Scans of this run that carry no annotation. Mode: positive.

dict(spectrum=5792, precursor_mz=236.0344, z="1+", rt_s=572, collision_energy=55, productMz=np.array([56.9656,190.0026,208.0134,179.0865,171.9920,178.0779,217.1338,213.0191,193.1335,55.0550,91.0548,95.0860,81.0703,92.0583,110.0603,165.0700]), int=np.array([999,679,173,171,142,128,119,81,64,61,57,47,45,43,40,40]))

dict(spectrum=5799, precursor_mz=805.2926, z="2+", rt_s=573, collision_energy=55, productMz=np.array([179.0857,178.0779,216.0334,215.0493,121.0651,234.0439,262.0389,287.0341,261.0548,180.0891,305.0447,259.0392,233.0600,218.0490,280.0495,273.0436,188.0708,146.0601,241.0534,243.0442,271.0639]), int=np.array([999,468,358,253,205,192,166,130,122,110,109,101,88,76,69,65,59,58,54,50,40]))

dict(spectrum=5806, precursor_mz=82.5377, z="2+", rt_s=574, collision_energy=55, productMz=np.array([56.9656,71.0298,55.0550,67.5107,76.5159,100.0247,80.0350,82.5377,79.0185,58.5054,88.0235]), int=np.array([999,321,250,168,147,127,97,88,82,43,40]))

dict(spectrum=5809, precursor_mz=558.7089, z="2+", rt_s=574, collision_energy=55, productMz=np.array([179.0858,178.0779,194.0491,212.0596,192.0333,180.0891,210.0439,238.0388,235.0756]), int=np.array([999,555,469,264,206,127,77,54,51]))

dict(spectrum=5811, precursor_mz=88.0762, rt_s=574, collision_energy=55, productMz=np.array([88.0763,70.0660,63.0518,68.0977]), int=np.array([999,9,6,5]))

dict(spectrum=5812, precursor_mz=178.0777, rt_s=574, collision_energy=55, productMz=np.array([178.0775,152.0620,176.0623]), int=np.array([999,7,6]))

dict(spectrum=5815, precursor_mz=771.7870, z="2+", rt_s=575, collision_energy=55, productMz=np.array([179.0858,178.0778,121.0651,216.0334,215.0493,261.0548,180.0891,234.0439,262.0388,287.0339,192.0332,218.0490,233.0599,279.0654,305.0447,259.0392,217.0649,243.0443,206.0489]), int=np.array([999,472,319,251,199,199,130,108,106,83,74,67,58,53,52,51,47,46,41]))

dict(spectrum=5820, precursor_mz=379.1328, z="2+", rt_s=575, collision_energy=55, productMz=np.array([179.0859,178.0780,194.0491,192.0334,212.0596,210.0440,180.0892,273.0436,241.0539,238.0394]), int=np.array([999,721,457,293,276,131,125,68,59,53]))

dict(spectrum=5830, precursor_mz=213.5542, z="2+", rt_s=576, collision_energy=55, productMz=np.array([179.0861,178.0779,222.0440,56.9656,204.0334,180.0890,240.0546,245.0600,190.0025,107.0497,223.0477,227.0497,207.9753]), int=np.array([999,991,710,293,253,184,102,82,70,62,46,44,42]))

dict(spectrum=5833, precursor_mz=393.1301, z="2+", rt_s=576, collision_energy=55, productMz=np.array([179.0858,178.0779,222.0439,56.9656,180.0891,178.0542,165.0701,240.0545,196.0647,176.0385,273.0433,121.0651,241.0536]), int=np.array([999,630,197,161,133,119,76,75,60,56,49,48,48]))

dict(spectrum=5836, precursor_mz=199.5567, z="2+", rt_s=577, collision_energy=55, productMz=np.array([179.0860,178.0779,192.0333,210.0439,180.0892,56.9656,193.0369,183.0330,194.0489,176.0135,233.0601,181.0173,74.0973]), int=np.array([999,962,939,399,176,87,81,75,75,73,55,48,45]))

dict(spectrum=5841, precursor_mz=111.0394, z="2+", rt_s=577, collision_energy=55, productMz=np.array([69.0706,205.8962,96.5313,105.5365,105.0038,88.0047,100.0248,68.9979,70.9426,74.2785,88.9529,77.3289,66.5199,88.2603,77.3796,68.5504,68.4538,58.5983,106.0043,147.3329,69.6446,60.9658,120.6662,88.5112,96.8729,160.0646,84.0340,88.3193]), int=np.array([999,991,929,788,730,610,537,482,424,399,366,339,319,313,308,303,303,302,301,295,293,289,287,280,272,272,270,267]))

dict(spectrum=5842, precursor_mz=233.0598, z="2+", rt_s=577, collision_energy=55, productMz=np.array([179.0857,178.0778,91.0548,222.0439,98.0606,204.0333,130.0653,56.9656,107.0495,261.0548,273.0432,243.0442,115.0870,180.0890,240.0544,245.0600,241.0539]), int=np.array([999,653,399,393,174,162,147,115,82,72,56,55,54,54,51,50,49]))

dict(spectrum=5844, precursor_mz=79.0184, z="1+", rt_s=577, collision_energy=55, productMz=np.array([56.9656,53.0394,77.0393,53.0031,76.5158,51.0239,72.9377,79.0217,63.9985,67.7118,68.7461,63.4816,68.7580,74.4642,74.5335,74.7718,57.5114,51.9984,71.5225,57.5325,66.7496,71.5149]), int=np.array([999,645,432,418,362,336,311,296,294,286,266,257,253,251,243,240,224,220,217,217,217,212]))

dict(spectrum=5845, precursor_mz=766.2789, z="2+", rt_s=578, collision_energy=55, productMz=np.array([179.0857,178.0778,121.0651,241.0535,273.0434,177.0224,180.0890,220.0282,271.0641,253.0536,266.0339,195.0330,255.0330,248.0231,259.0642,176.0385,222.0440,291.0540,426.1017]), int=np.array([999,442,281,237,219,170,124,122,116,114,106,77,75,65,63,53,52,50,41]))

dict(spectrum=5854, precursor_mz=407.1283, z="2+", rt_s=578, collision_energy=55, productMz=np.array([179.0859,178.0779,180.0891,241.0536,177.0224,273.0433,56.9656,222.0441,220.0282,195.0330,165.0701,178.0544,266.0340,271.0642]), int=np.array([999,677,150,126,124,105,90,78,65,56,50,47,43,40]))

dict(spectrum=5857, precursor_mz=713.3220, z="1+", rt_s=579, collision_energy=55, productMz=np.array([179.0857,178.0778,121.0651,180.0889,93.0704]), int=np.array([999,382,381,70,42]))

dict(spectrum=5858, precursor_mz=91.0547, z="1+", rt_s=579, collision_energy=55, productMz=np.array([91.0548,65.0393,62.0245,52.0190,88.0047,81.0660]), int=np.array([999,183,59,14,11,11]))

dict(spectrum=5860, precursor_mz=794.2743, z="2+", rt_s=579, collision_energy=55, productMz=np.array([179.0857,178.0779,120.0810,241.0535,177.0225,273.0434,220.0282,180.0890,266.0337,253.0537,271.0641,222.0439,248.0231,195.0330,426.1013,255.0329,176.0384,259.0642]), int=np.array([999,509,331,175,167,156,114,105,102,93,77,72,70,66,57,56,48,42]))

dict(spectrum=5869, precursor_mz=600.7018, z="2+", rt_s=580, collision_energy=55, productMz=np.array([179.0858,178.0779,120.0811,273.0435,177.0225,241.0536,220.0283,180.0891,266.0338,222.0440,195.0331,253.0539,271.0642,255.0331,248.0232,259.0645,176.0385]), int=np.array([999,557,298,174,172,170,116,105,91,78,72,72,66,62,58,54,47]))

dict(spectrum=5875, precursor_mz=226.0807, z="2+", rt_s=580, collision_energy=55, productMz=np.array([179.0861,222.0438,56.9656,178.0782,204.0335,204.3689,304.8731,180.0892,206.0664,241.0164,69.0707,245.0600,240.0541,71.5313,124.2144,266.2411,62.2838,158.0266,370.7385,202.9324,74.5747,204.3596,165.0703,68.6767,68.6712,68.7327,242.7953,68.6459]), int=np.array([999,937,526,509,417,383,280,240,192,130,127,119,118,111,110,103,102,102,98,98,98,96,94,93,89,89,88,87]))

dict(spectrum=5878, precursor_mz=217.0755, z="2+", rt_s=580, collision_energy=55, productMz=np.array([179.0858,178.0779,56.9656,180.0891,188.0596,160.0647,158.0490,170.0490]), int=np.array([999,532,343,155,101,82,64,60]))

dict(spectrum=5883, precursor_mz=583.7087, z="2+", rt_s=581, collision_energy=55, productMz=np.array([179.0858,178.0779,120.0811,273.0435,241.0536,180.0890,271.0643,253.0536,177.0225,220.0283,266.0339,189.0435,255.0330,222.0441,259.0644]), int=np.array([999,480,190,177,153,129,92,88,86,65,61,60,56,54,44]))

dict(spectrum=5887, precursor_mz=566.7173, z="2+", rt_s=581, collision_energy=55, productMz=np.array([179.0858,178.0779,273.0436,241.0537,271.0642,180.0891,253.0538,189.0437,120.0811,255.0328,86.0971,207.0542,259.0645,177.0226]), int=np.array([999,468,168,152,127,120,103,94,75,52,48,47,43,41]))

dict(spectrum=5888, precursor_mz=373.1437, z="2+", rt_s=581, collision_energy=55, productMz=np.array([179.0859,178.0779,180.0891,273.0437,241.0536,189.0436,271.0642,253.0539,88.0763,56.9656,255.0328,207.0543,304.8774,259.0643]), int=np.array([999,710,171,170,131,122,101,77,68,66,65,64,57,49]))

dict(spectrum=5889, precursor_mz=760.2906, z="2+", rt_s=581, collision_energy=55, productMz=np.array([179.0857,178.0779,241.0536,273.0435,120.0811,253.0538,271.0642,180.0891,189.0436,177.0225,266.0340,255.0330,220.0281,259.0644,222.0440]), int=np.array([999,479,163,160,154,124,120,98,77,70,61,59,57,46,42]))

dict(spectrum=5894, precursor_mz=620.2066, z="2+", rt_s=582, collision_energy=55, productMz=np.array([179.0859,178.0779,273.0436,120.0811,146.0602,241.0536,180.0892,177.0225,216.0336,188.0709,220.0284,215.0495,266.0338,261.0549,262.0390,271.0643,159.0920,195.0333,218.0490,253.0540,234.0439]), int=np.array([999,493,125,124,117,113,110,103,93,86,82,77,55,55,49,48,47,46,45,44,41]))

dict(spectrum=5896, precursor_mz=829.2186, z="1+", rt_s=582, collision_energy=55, productMz=np.array([165.0701,179.0858,239.0156,268.9899,269.0260,178.0779,166.0790,255.0107,287.0002,271.0054,264.0109,223.0209,217.9903,180.0892,181.0650,325.0677,292.0421,313.0677,183.9822]), int=np.array([999,555,393,294,278,194,164,101,93,91,76,75,62,58,57,55,55,51,41]))

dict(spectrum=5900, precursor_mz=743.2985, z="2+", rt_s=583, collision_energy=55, productMz=np.array([179.0860,178.0779,180.0893,273.0437,241.0538,120.0811,253.0538,189.0437,271.0644,255.0333,259.0645,207.0542,410.1277]), int=np.array([999,474,245,160,153,137,130,115,114,59,48,47,46]))

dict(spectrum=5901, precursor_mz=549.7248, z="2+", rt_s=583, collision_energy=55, productMz=np.array([179.0858,178.0779,273.0435,241.0537,189.0436,180.0891,253.0538,271.0644,116.0710,86.0971,207.0542]), int=np.array([999,327,101,94,92,82,78,77,74,54,43]))

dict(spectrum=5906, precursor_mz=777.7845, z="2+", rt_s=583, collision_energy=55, productMz=np.array([179.0859,178.0779,120.0811,180.0891,241.0536,273.0436,177.0225,253.0539,266.0338,271.0644,220.0284,255.0331,222.0439,248.0234,121.0844,259.0644,195.0332,426.1015]), int=np.array([999,507,302,187,164,162,133,96,91,88,83,56,55,52,50,47,46,41]))

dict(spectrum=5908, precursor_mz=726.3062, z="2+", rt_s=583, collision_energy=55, productMz=np.array([179.0858,178.0779,273.0436,189.0436,271.0644,241.0538,180.0891,253.0538,410.1280,207.0543,259.0644,255.0330]), int=np.array([999,500,184,160,150,144,139,134,68,67,52,46]))

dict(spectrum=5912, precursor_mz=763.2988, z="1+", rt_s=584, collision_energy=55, productMz=np.array([179.0860,178.0780,180.0892,165.0702,120.0811,273.0435,241.0538,166.0739,239.0155,241.0162,56.9656,255.0871,86.0971,253.0537,177.0228]), int=np.array([999,591,185,167,109,84,78,54,50,49,49,48,45,41,41]))

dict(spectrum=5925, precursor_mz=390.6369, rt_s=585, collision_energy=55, productMz=np.array([178.0780,179.0862,180.0899,273.0436,241.0537,56.9656,189.0435,177.0223,120.0812,255.0331,271.0643,181.0925,149.0235,259.0645]), int=np.array([999,924,205,189,177,136,86,77,73,71,55,50,50,46]))

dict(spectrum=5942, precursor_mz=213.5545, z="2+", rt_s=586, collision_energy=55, productMz=np.array([179.0860,178.0779,222.0440,204.0334,56.9656,180.0891,240.0545,245.0601,223.0471,70.0660]), int=np.array([999,844,736,246,232,129,104,81,58,52]))

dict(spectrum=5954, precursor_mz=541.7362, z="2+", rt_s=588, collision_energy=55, productMz=np.array([179.0858,178.0780,86.0971,180.0891,280.0822,255.0868]), int=np.array([999,386,113,106,85,66]))

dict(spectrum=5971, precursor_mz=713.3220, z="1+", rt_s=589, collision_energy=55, productMz=np.array([179.0860,121.0653,178.0781,180.0892]), int=np.array([999,399,395,73]))

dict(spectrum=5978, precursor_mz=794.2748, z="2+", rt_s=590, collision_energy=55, productMz=np.array([179.0858,178.0779,120.0811,241.0536,177.0226,273.0437,165.0701,220.0284,266.0339,180.0892,269.0260,253.0539,222.0440,271.0645,248.0233,239.0157,195.0332,255.0331,426.1016,176.0386,259.0642]), int=np.array([999,509,300,158,156,153,120,101,96,90,76,75,73,71,65,61,58,52,51,50,42]))

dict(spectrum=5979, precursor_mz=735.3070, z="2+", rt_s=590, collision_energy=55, productMz=np.array([179.0858,178.0780,180.0892,120.0812,280.0821,255.0871]), int=np.array([999,378,101,74,71,57]))

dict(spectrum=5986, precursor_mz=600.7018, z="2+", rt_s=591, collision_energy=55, productMz=np.array([179.0859,178.0780,120.0811,241.0536,273.0436,177.0226,180.0892,220.0283,266.0338,222.0441,195.0331,253.0539,271.0645,248.0234,255.0332,259.0645]), int=np.array([999,528,283,160,152,142,128,110,87,84,72,69,59,57,53,46]))

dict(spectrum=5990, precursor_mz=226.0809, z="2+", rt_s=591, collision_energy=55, productMz=np.array([179.0865,178.0779,241.0165,206.3289,165.0700,180.0891,304.8639,304.8805,65.7447,220.4282,56.9656,403.4729,76.0193,77.3289,190.2576,92.3934,204.5475,239.0161,71.2484,71.2539,141.7835,312.6927,119.5694]), int=np.array([999,496,365,311,265,261,202,170,165,164,162,160,155,153,151,149,141,141,140,134,134,130,120]))

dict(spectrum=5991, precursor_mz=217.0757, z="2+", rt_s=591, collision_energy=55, productMz=np.array([179.0860,178.0780,56.9657,180.0892,188.0597,160.0648,158.0492,170.0491]), int=np.array([999,473,349,165,115,80,71,61]))

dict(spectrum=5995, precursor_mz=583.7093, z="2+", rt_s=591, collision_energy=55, productMz=np.array([179.0859,178.0780,120.0812,273.0436,241.0537,177.0226,271.0643,180.0892,253.0538,189.0437,220.0283,255.0330,266.0340,259.0645,195.0332,222.0440]), int=np.array([999,449,178,173,165,105,101,95,92,77,76,64,64,53,52,51]))

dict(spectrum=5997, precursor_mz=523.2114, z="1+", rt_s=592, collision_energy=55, productMz=np.array([273.0436,241.0538,189.0437,56.9656,253.0538,271.0645,207.0543,255.0331,259.0645,179.0860,291.0543,178.0780,171.0332,296.0597,223.0433,264.0697,271.0284,206.0704,212.0598,160.0648,294.0807,224.0810,274.0471,188.0596,276.0701,146.9967,158.0492,278.0489]), int=np.array([999,844,761,380,372,365,328,317,264,254,219,142,132,115,113,97,94,92,90,77,75,64,64,57,56,54,52,45]))

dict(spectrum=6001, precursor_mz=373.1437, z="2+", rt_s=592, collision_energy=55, productMz=np.array([179.0860,178.0780,273.0439,189.0438,180.0891,241.0536,202.1745,253.0542,271.0642,207.0545,255.0332,56.9657,291.0542,259.0644,206.0704,224.0809]), int=np.array([999,748,180,180,162,158,117,96,96,84,80,65,53,51,45,42]))

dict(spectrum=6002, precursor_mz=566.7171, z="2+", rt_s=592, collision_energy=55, productMz=np.array([179.0858,178.0779,273.0436,241.0537,189.0438,253.0539,271.0643,180.0891,120.0811,207.0542,86.0971,255.0333,177.0227,259.0645]), int=np.array([999,516,176,152,132,123,122,112,87,57,55,53,48,48]))

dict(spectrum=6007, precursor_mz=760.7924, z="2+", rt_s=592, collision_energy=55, productMz=np.array([179.0858,178.0779,120.0811,273.0435,241.0536,180.0890,253.0537,271.0643,189.0436,165.0701,177.0224,269.0261,255.0329,266.0338,220.0283,239.0157,259.0643]), int=np.array([999,493,171,166,156,138,120,96,84,82,80,72,61,57,53,42,40]))

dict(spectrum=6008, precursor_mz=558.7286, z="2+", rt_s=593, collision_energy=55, productMz=np.array([179.0858,178.0779,120.0811,180.0890,273.0435,280.0822,86.0971,241.0535,255.0867,189.0437]), int=np.array([999,398,118,103,76,75,69,62,57,41]))

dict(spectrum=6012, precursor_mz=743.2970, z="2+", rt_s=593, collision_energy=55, productMz=np.array([179.0858,178.0779,273.0436,241.0537,271.0644,253.0538,189.0436,180.0891,120.0811,255.0331,410.1280,207.0542]), int=np.array([999,452,146,142,136,127,125,112,104,57,50,50]))

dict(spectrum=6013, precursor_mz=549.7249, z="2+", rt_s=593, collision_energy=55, productMz=np.array([179.0859,178.0780,189.0437,273.0436,241.0538,253.0539,271.0645,180.0892,207.0544,86.0971,255.0330,259.0645]), int=np.array([999,461,184,160,144,141,137,114,81,69,64,54]))

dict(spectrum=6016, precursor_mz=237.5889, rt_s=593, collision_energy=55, productMz=np.array([179.0859,178.0779,56.9656,180.0892,188.0597,160.0648,158.0490,170.0491,98.0606]), int=np.array([999,594,400,140,90,79,73,51,50]))

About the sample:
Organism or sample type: Bacteroides fragilis
Acquired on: Thermo Q-Exactive HF
Material: microbial cells
Treatment: 13C-labelled inulin tracer
Time: 24 h
Strain: ATCC 25285
Method: Fmoc-derivatization-LC-HRMS
Sample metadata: sample source: Bacteroides fragilis cells
Data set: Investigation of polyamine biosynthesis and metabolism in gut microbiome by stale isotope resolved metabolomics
